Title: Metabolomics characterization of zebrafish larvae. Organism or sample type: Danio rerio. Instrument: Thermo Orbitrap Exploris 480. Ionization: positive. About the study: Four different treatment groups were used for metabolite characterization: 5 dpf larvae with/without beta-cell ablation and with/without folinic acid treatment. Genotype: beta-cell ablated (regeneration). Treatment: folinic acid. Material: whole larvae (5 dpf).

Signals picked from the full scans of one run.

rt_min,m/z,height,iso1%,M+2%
1.07,146.064,4.6e5,-,-
1.07,156.077,2.7e5,-,-
1.07,113.107,2.4e5,-,-
1.07,348.071,2.3e5,-,-
1.07,154.074,1.7e5,-,-
1.07,104.107,1.6e5,-,-
1.07,87.092,1.3e5,-,-
1.07,83.060,1.2e5,-,-
1.07,125.071,1.2e5,-,-
1.07,85.040,1.2e5,-,-
1.07,194.118,1.1e5,-,-
1.07,104.071,1.0e5,-,-
1.07,155.154,9.3e4,-,-
1.07,149.023,7.9e4,-,-
1.07,113.071,7.7e4,-,-
1.07,140.082,7.7e4,-,-
1.07,266.088,7.3e4,-,-
1.07,155.118,7.3e4,-,-
1.08,74.096,4.5e5,-,-
1.08,101.107,4.3e5,-,-
1.08,307.097,2.9e5,17,-
1.08,132.102,2.7e5,-,-
1.08,198.087,2.0e5,-,-
1.08,203.121,1.7e5,-,-
1.08,132.077,1.4e5,-,-
1.08,399.123,1.4e5,-,-
1.08,182.081,1.0e5,-,-
1.08,102.091,9.3e4,-,-
1.08,89.079,8.3e4,-,-
1.08,215.070,7.4e4,-,-
1.08,116.107,7.3e4,-,-
1.10,322.186,7.5e4,-,-
1.10,360.311,7.2e4,-,-
1.11,135.102,2.2e5,8,-
1.11,163.133,2.2e5,-,-
1.11,175.090,1.9e5,-,-
1.11,708.513,9.9e4,54,14
1.12,152.057,3.5e5,-,-
1.12,315.253,7.3e4,21,-
1.15,118.086,5.5e5,-,-
1.15,136.062,5.1e5,-,-
1.15,98.071,2.9e5,-,-
1.15,101.071,1.2e5,-,-
1.16,85.076,5.2e5,-,-
1.16,774.601,2.1e5,49,-
1.16,778.570,9.4e4,-,-
1.16,820.585,9.4e4,54,-
1.19,786.601,8.8e4,-,-
1.28,72.081,2.2e5,-,-
1.29,158.096,2.6e5,-,-
1.34,89.107,2.1e5,-,-
1.34,112.051,1.1e5,-,-
1.35,199.180,3.0e5,-,-
1.40,230.140,7.7e4,-,-
1.41,246.206,3.5e5,15,-
1.45,186.058,6.7e4,-,-
1.46,274.274,7.0e4,-,-
1.49,85.076,5.0e5,-,-
1.49,98.071,1.2e5,-,-
1.51,118.086,5.5e5,6,-
1.59,85.076,4.2e5,-,-
1.59,98.071,1.3e5,-,-
1.59,103.087,6.7e4,-,-
1.65,252.109,1.0e5,14,-
1.68,332.331,1.1e5,-,-
1.70,82.053,2.9e5,-,-
1.70,810.599,9.5e4,43,-
1.72,746.570,1.6e5,49,-
1.73,85.076,2.4e5,-,-
1.75,242.981,2.5e5,-,-
1.76,302.128,1.3e5,17,-
1.76,289.133,1.1e5,11,-
1.76,315.124,7.6e4,-,-
1.76,275.117,7.0e4,-,-
1.77,88.076,3.1e5,-,-
1.78,238.026,2.8e5,7,-
1.78,448.107,2.5e5,16,9
1.78,878.180,1.7e5,39,22
1.78,220.999,1.4e5,-,-
1.78,668.100,1.2e5,29,19
1.78,141.042,8.4e4,-,-
1.78,883.135,7.8e4,30,26
1.80,491.293,1.0e5,32,-
1.80,446.375,9.9e4,-,-
1.80,492.324,9.0e4,25,-
1.80,475.297,8.3e4,35,-
1.80,445.368,8.1e4,-,-
1.83,85.076,4.6e5,-,-
1.83,124.087,4.4e5,-,-
1.83,135.055,1.1e5,-,-
1.83,483.091,1.1e5,27,-
1.83,232.039,7.5e4,-,-
1.83,249.065,7.1e4,-,-
1.84,285.081,2.3e5,12,-
1.84,182.081,1.4e5,-,-
1.84,427.357,1.2e5,-,-
1.84,428.364,1.2e5,-,-
1.84,344.226,1.2e5,23,-
1.84,330.210,1.1e5,16,-
1.85,416.268,4.0e5,22,-
